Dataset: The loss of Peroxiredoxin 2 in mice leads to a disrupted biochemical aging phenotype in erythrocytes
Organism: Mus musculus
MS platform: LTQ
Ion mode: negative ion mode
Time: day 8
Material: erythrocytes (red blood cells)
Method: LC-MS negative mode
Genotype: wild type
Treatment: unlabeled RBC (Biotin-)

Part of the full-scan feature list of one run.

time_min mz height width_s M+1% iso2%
6.42 151.0 5.9e4 3 - -
6.42 227.2 3.0e4 9 - -
6.42 171.2 2.5e4 6 - -
6.42 258.9 2.4e4 2 14 14
6.42 252.5 1.8e4 12 - -
6.42 163.2 1.6e4 63 - -
6.43 122.4 3.6e4 7 - -
6.43 103.2 2.6e4 5 - -
6.43 101.2 2.5e4 4 - -
6.43 135.1 2.5e4 10 - -
6.43 243.3 1.8e4 4 - -
6.44 281.3 8.4e4 5 - -
6.44 279.3 4.7e4 5 23 -
6.45 255.3 1.9e5 8 17 -
6.45 133.2 1.2e5 5 16 -
6.45 317.6 6.0e4 11 - -
6.46 282.4 1.7e4 5 - -
6.65 122.3 1.8e4 4 - -
6.88 102.2 1.7e4 2 - -
7.30 122.4 1.7e4 3 - -
